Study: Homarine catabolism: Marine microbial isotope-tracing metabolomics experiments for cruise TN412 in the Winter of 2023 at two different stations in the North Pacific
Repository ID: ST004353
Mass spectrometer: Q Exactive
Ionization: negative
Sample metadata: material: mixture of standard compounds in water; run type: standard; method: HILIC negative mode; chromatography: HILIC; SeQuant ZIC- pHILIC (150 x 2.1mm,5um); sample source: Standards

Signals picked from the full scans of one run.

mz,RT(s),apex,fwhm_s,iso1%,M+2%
172.051,272,6.1e4,6,-,-
192.089,272,6.0e4,24,-,-
170.047,272,5.1e4,9,-,-
217.084,272,5.0e4,7,-,-
232.084,272,4.9e4,13,-,-
220.084,272,4.7e4,9,-,-
235.121,273,1.0e5,122,-,-
257.116,273,6.3e4,34,-,-
114.935,273,5.0e4,13,-,-
82.953,274,1.2e5,9,-,-
241.084,274,7.6e4,47,-,-
181.051,274,5.1e4,26,-,-
92.013,274,4.9e4,6,-,-
129.091,275,5.2e4,35,-,-
312.011,275,4.9e4,10,-,-
215.094,276,4.8e4,8,-,-
199.170,277,5.5e4,16,-,-
110.024,277,4.9e4,8,-,-
71.013,277,4.8e4,32,-,-
61.004,278,9.5e4,27,-,-
240.100,279,5.3e4,15,-,-
175.098,280,5.2e4,16,-,-
93.019,280,5.1e4,21,-,-
473.283,281,4.9e4,11,-,-
100.003,281,4.7e4,22,-,-
110.071,281,6.4e4,35,-,-
160.087,281,5.3e4,24,-,-
101.035,281,4.8e4,39,-,-
61.017,282,3.2e5,5,-,-
158.035,283,6.7e4,12,-,-
135.019,283,6.5e4,18,-,-
176.046,283,4.9e4,19,-,-
217.084,284,4.9e4,7,-,-
61.027,286,8.7e4,76,-,-
74.993,287,9.1e4,5,-,-
90.970,287,8.3e4,18,-,-
96.019,287,5.1e4,5,-,-
95.024,288,4.9e5,23,-,-
152.011,288,2.5e5,16,-,-
114.019,288,1.9e5,20,-,-
73.016,288,7.3e4,22,-,-
114.935,288,5.8e4,24,-,-
174.086,288,4.9e4,14,-,-
212.132,288,4.7e4,14,-,-
97.003,289,5.1e4,9,-,-
80.024,291,5.8e4,10,-,-
64.005,291,5.6e4,11,-,-
129.091,291,4.9e4,14,-,-
169.014,292,6.2e4,14,-,-
76.003,293,9.0e4,79,-,-
178.073,293,7.7e4,25,-,-
61.017,294,3.0e5,6,-,-
293.177,294,5.1e4,6,-,-
61.036,295,8.9e4,20,-,-
164.057,295,8.0e4,6,-,-
93.045,297,1.3e5,28,-,-
176.057,297,9.4e4,55,-,-
116.034,297,8.7e4,13,-,-
64.018,297,8.6e4,19,-,-
192.089,297,7.0e4,12,-,-
68.024,297,6.9e4,10,-,-
126.066,297,6.1e4,27,-,-
97.051,297,5.0e4,9,-,-
195.067,297,4.8e4,13,-,-
82.048,297,4.6e4,7,-,-
75.008,298,2.8e5,305,-,-
288.072,298,1.7e5,20,-,-
87.008,298,7.9e4,36,-,-
328.064,299,7.9e4,15,-,-
115.039,299,5.5e4,9,-,-
231.100,300,4.8e4,10,-,-
173.083,301,4.7e5,21,-,-
61.017,301,4.5e5,13,-,-
121.040,301,4.2e5,5,-,-
198.078,301,3.5e5,5,-,-
116.024,301,3.4e5,18,-,-
165.077,301,2.6e5,90,-,-
146.035,301,2.4e5,37,-,-
108.039,301,2.3e5,24,-,-
210.078,301,2.2e5,5,-,-
191.093,301,1.7e5,23,-,-
94.040,301,1.6e5,10,-,-
143.035,301,1.6e5,20,-,-
155.036,301,1.4e5,12,-,-
117.045,301,1.3e5,23,-,-
187.073,301,1.3e5,13,-,-
146.046,301,1.1e5,46,-,-
189.089,301,9.1e4,19,-,-
170.072,301,9.0e4,13,-,-
175.098,301,8.9e4,17,-,-
151.070,301,8.7e4,46,-,-
223.074,301,8.5e4,30,-,-
533.187,301,8.0e4,16,-,-
187.098,301,7.8e4,10,-,-
137.054,301,7.4e4,35,-,-
215.105,301,7.4e4,20,-,-
124.059,301,7.2e4,13,-,-
119.060,302,3.6e5,5,-,-
185.083,302,2.3e5,5,-,-
160.051,302,2.3e5,14,-,-
229.084,302,1.1e5,30,-,-
242.105,302,1.0e5,23,-,-
132.019,302,8.6e4,21,-,-
251.105,302,8.2e4,20,-,-
110.071,302,6.7e4,15,-,-
185.046,302,6.5e4,19,-,-
266.116,302,6.2e4,15,-,-
165.041,302,4.8e4,12,-,-
224.094,302,7.7e4,14,-,-
139.062,302,7.4e4,83,-,-
148.070,302,7.0e4,81,-,-
226.073,302,5.7e4,8,-,-
240.100,302,5.1e4,18,-,-
152.038,303,9.1e4,15,-,-
114.935,303,4.8e4,14,-,-
329.085,304,8.4e4,26,-,-
188.057,305,1.6e5,9,-,-
166.062,305,1.6e5,18,-,-
94.004,305,9.3e4,15,-,-
170.047,305,8.1e4,15,-,-
123.030,305,6.9e4,30,-,-
215.068,305,6.7e4,27,-,-
177.041,305,6.6e4,26,-,-
182.047,305,6.3e4,21,-,-
176.046,305,6.3e4,14,-,-
144.043,305,6.1e4,27,-,-
240.089,305,5.0e4,15,-,-
86.024,306,4.4e5,64,-,-
76.987,306,3.8e5,5,-,-
161.083,306,3.5e5,4,-,-
84.027,306,1.5e5,5,-,-
121.059,306,1.2e5,12,-,-
257.116,306,8.7e4,15,-,-
71.013,306,4.9e4,8,-,-
266.090,307,2.1e5,29,-,-
214.081,307,1.7e5,20,-,-
135.043,308,1.3e5,27,-,-
148.988,310,9.6e4,16,-,-
61.017,311,3.2e5,10,-,-
376.093,311,2.7e5,12,29,-
61.001,312,3.4e5,10,-,-
240.982,312,2.0e5,11,-,-
120.019,312,1.8e5,25,-,-
147.030,312,1.3e5,13,-,-
215.094,312,7.2e4,12,-,-
82.048,312,6.4e4,8,-,-
123.038,312,5.6e4,9,-,-
190.062,312,5.4e4,8,-,-
89.013,312,3.4e5,25,-,-
158.046,312,2.1e5,20,-,-
122.071,312,1.7e5,21,-,-
210.059,312,1.7e5,38,-,-
109.995,312,1.3e5,14,-,-
211.074,312,1.2e5,27,-,-
172.051,312,1.1e5,28,-,-
81.952,312,9.7e4,12,-,-
137.071,312,9.5e4,35,-,-
158.054,312,8.9e4,63,-,-
151.050,312,8.3e4,48,-,-
157.012,312,5.8e4,10,-,-
147.075,312,5.4e4,25,-,-
184.007,312,5.2e4,9,-,-
212.017,312,5.0e4,111,-,-
199.073,313,1.2e5,24,-,-
254.953,313,6.8e4,12,-,-
135.019,313,6.5e4,16,-,-
134.894,313,5.1e4,6,-,-
110.043,314,1.6e5,25,-,-
320.084,314,7.6e4,15,-,-
214.081,315,1.9e5,122,-,-
123.030,315,5.3e4,6,-,-
90.970,315,5.2e4,6,-,-
61.001,316,4.4e5,53,-,-
61.004,317,1.1e5,7,-,-
170.072,317,6.4e4,23,-,-
133.040,318,4.4e5,9,-,-
200.094,318,3.9e5,8,-,-
216.089,318,3.9e5,4,-,-
202.073,318,3.6e5,4,-,-
225.089,318,3.6e5,4,-,-
213.089,318,3.2e5,11,-,-
184.062,318,2.8e5,15,-,-
201.078,318,2.8e5,5,-,-
156.056,318,2.6e5,27,-,-
161.046,318,2.5e5,25,-,-
188.094,318,2.5e5,7,-,-
174.067,318,2.4e5,4,-,-
158.072,318,2.3e5,15,-,-
183.067,318,2.2e5,42,-,-
230.105,318,2.2e5,11,-,-
123.011,318,2.1e5,4,-,-
204.089,318,2.0e5,26,-,-
223.074,318,2.0e5,5,-,-
237.089,318,2.0e5,5,-,-
203.093,318,2.0e5,10,-,-
149.082,318,1.9e5,11,-,-
255.100,318,1.9e5,6,-,-
178.062,318,1.8e5,15,-,-
196.062,318,1.7e5,21,-,-
227.105,318,1.7e5,5,-,-
241.084,318,1.7e5,5,-,-
115.029,318,1.6e5,23,-,-
239.105,318,1.6e5,23,-,-
251.105,318,1.6e5,6,-,-
182.047,318,1.6e5,5,-,-
218.105,318,1.6e5,15,-,-
179.057,318,1.5e5,5,-,-
193.073,318,1.5e5,4,-,-
169.051,318,1.5e5,30,-,-
252.100,318,1.3e5,17,-,-
224.094,318,1.3e5,12,-,-
199.062,318,1.3e5,5,-,-
147.056,318,1.3e5,6,-,-
214.110,318,1.2e5,5,-,-
266.116,318,1.2e5,12,-,-
205.073,318,1.2e5,22,-,-
187.098,318,1.2e5,7,-,-
269.116,318,1.1e5,10,-,-
179.093,318,1.1e5,26,-,-
139.062,318,1.0e5,20,-,-
240.089,318,9.5e4,5,-,-
232.084,318,8.6e4,19,-,-
159.030,318,8.6e4,22,-,-
108.032,318,8.1e4,15,-,-
129.045,318,8.0e4,49,-,-
195.067,318,7.6e4,16,-,-
226.085,318,7.4e4,5,-,-
245.116,318,7.0e4,9,-,-
219.088,318,5.5e4,17,-,-
187.081,319,9.1e4,41,-,-
89.023,319,7.8e4,39,-,-
178.073,319,7.8e4,20,-,-
137.046,320,1.1e5,14,-,-
336.328,320,9.3e4,68,-,-
239.140,321,7.3e4,28,-,-
120.043,321,5.6e4,18,-,-
71.013,321,4.9e4,9,-,-
64.018,322,8.2e4,15,-,-
61.036,323,8.7e4,43,-,-
212.132,323,5.7e4,28,-,-
152.082,324,7.4e4,66,-,-
120.032,325,5.0e4,5,-,-
112.984,326,6.1e4,30,-,-
64.005,326,5.5e4,10,-,-
211.912,326,5.4e4,7,-,-
240.089,326,5.3e4,5,-,-
240.100,326,5.3e4,10,-,-
94.040,328,1.6e5,14,-,-
138.030,328,1.3e5,14,-,-
141.001,328,1.0e5,58,-,-
97.003,328,7.9e4,15,-,-
226.110,328,7.6e4,45,-,-
83.032,328,5.9e4,6,-,-
87.008,328,5.8e4,8,-,-
126.066,328,5.2e4,8,-,-
97.040,329,4.0e5,31,-,-
116.024,329,3.8e5,17,-,-
121.040,329,3.7e5,23,-,-
99.019,329,2.9e5,75,-,-
119.024,329,2.6e5,29,-,-
125.035,329,2.3e5,53,-,-
164.082,329,2.2e5,8,-,-
98.024,329,2.1e5,71,-,-
160.062,329,2.1e5,25,-,-
228.089,329,1.7e5,7,-,-
176.082,329,1.5e5,27,-,-
113.035,329,1.3e5,53,-,-
125.071,329,1.2e5,5,-,-
200.057,329,1.2e5,54,-,-
180.077,329,8.0e4,11,-,-
141.066,329,7.4e4,28,-,-
126.030,329,6.9e4,10,-,-
151.039,329,6.3e4,8,-,-
92.013,329,5.8e4,7,-,-
168.077,329,5.7e4,9,-,-
93.019,329,5.2e4,16,-,-
115.014,329,4.9e4,15,-,-
231.100,329,4.8e4,14,-,-
162.959,330,9.6e4,36,-,-
119.048,330,8.2e4,20,-,-
149.035,330,5.4e4,6,-,-
174.086,330,4.8e4,9,-,-
228.932,331,1.1e5,29,-,-
318.737,331,8.2e4,11,-,-
61.115,332,2.0e5,88,-,-
158.035,332,1.1e5,6,-,-
63.999,332,8.7e4,181,-,-
131.061,332,7.8e4,11,-,-
123.980,332,4.9e4,27,-,-
152.032,332,7.3e4,12,-,-
334.896,332,4.8e4,10,-,-
293.176,333,6.9e4,39,-,-
188.905,334,3.4e5,11,-,-
444.643,334,1.1e5,9,-,-
380.714,335,3.3e5,9,-,-
276.799,335,1.8e5,7,-,-
316.739,335,1.3e5,11,-,-
226.830,335,1.3e5,9,-,-
212.131,335,5.3e4,21,-,-
74.024,336,3.3e5,44,-,-
115.050,337,1.4e5,7,-,-
80.024,337,5.1e4,12,-,-
61.017,338,2.0e5,4,-,-
294.904,338,4.8e4,18,-,-
221.155,338,4.7e4,17,-,-
188.939,339,1.5e5,32,-,-
96.019,341,5.6e4,10,-,-
148.087,341,4.9e4,5,-,-
98.035,342,1.8e5,24,-,-
214.109,342,5.4e4,6,-,-
101.035,343,4.8e4,15,-,-
185.046,343,4.7e4,5,-,-
114.935,344,6.1e4,13,-,-
61.001,344,2.6e5,9,-,-
219.088,344,5.4e4,10,-,-
473.283,344,5.0e4,14,-,-
63.991,345,6.1e4,7,-,-
146.965,346,2.1e5,8,-,-
92.026,348,6.0e4,4,-,-
179.997,350,8.8e4,15,-,-
170.996,350,5.8e4,8,-,-
67.029,352,4.3e5,39,-,-
149.046,352,3.9e5,36,-,-
84.044,352,2.4e5,42,-,-
117.020,352,1.9e5,9,-,-
79.029,352,1.7e5,42,-,-
167.057,352,1.5e5,59,-,-
139.050,352,1.5e5,15,-,-
140.046,352,1.4e5,19,-,-
85.040,352,1.2e5,5,-,-
141.066,352,7.5e4,16,-,-
97.003,352,7.5e4,36,-,-
182.047,352,7.4e4,37,-,-
139.062,352,7.2e4,26,-,-
80.024,352,6.6e4,5,-,-
114.055,352,5.9e4,9,-,-
96.032,352,5.7e4,15,-,-
192.089,352,5.4e4,15,-,-
86.024,353,4.8e5,110,-,-
134.071,353,3.9e5,27,-,-
162.078,353,2.9e5,27,-,-
190.073,353,2.7e5,36,-,-
174.078,353,2.7e5,39,-,-
160.051,353,2.3e5,38,-,-
152.046,353,1.7e5,8,-,-
134.059,353,1.6e5,23,-,-
95.060,353,1.6e5,70,-,-
151.062,353,1.4e5,27,-,-
127.050,353,1.3e5,17,-,-
187.073,353,1.1e5,9,-,-
94.004,353,1.1e5,6,-,-
116.034,353,8.7e4,24,-,-
176.094,353,8.5e4,25,-,-
132.039,353,7.3e4,48,-,-
214.109,353,6.2e4,27,-,-
170.072,353,5.6e4,38,-,-
148.087,353,5.6e4,9,-,-
202.109,353,4.8e4,6,-,-
201.089,354,1.1e5,17,-,-
112.051,354,8.6e4,24,-,-
197.083,354,8.0e4,22,-,-
110.037,354,5.8e4,9,-,-
114.935,354,4.7e4,11,-,-
61.017,355,2.7e5,6,-,-
218.068,355,5.7e4,14,-,-
240.089,355,5.6e4,16,-,-
207.088,355,5.0e4,25,-,-
249.970,356,1.3e5,13,-,-
134.054,356,8.6e4,12,-,-
68.024,356,7.6e4,19,-,-
240.100,356,6.5e4,8,-,-
121.029,356,6.0e4,11,-,-
74.993,356,5.2e4,26,-,-
93.008,356,3.2e5,39,-,-
76.987,356,3.1e5,14,-,-
69.008,356,3.1e5,26,-,-
98.024,356,2.4e5,82,-,-
104.024,356,2.2e5,11,-,-
133.059,356,2.0e5,57,-,-
123.067,356,1.9e5,43,-,-
84.019,356,1.9e5,42,-,-
137.035,356,1.8e5,28,-,-
119.035,356,1.4e5,9,-,-
66.017,356,1.1e5,7,-,-
255.100,356,9.1e4,25,-,-
154.061,356,8.4e4,61,-,-
131.060,356,8.2e4,38,-,-
178.073,356,7.7e4,34,-,-
158.054,356,7.6e4,28,-,-
64.018,356,7.2e4,41,-,-
266.116,356,6.5e4,15,-,-
93.020,356,5.7e4,15,-,-
211.912,356,5.6e4,12,-,-
185.046,356,5.4e4,24,-,-
177.041,356,5.1e4,22,-,-
190.062,356,5.1e4,18,-,-
282.111,356,5.1e4,9,-,-
168.077,356,4.7e4,12,-,-
172.062,357,4.8e5,37,-,-
135.055,357,2.5e5,28,-,-
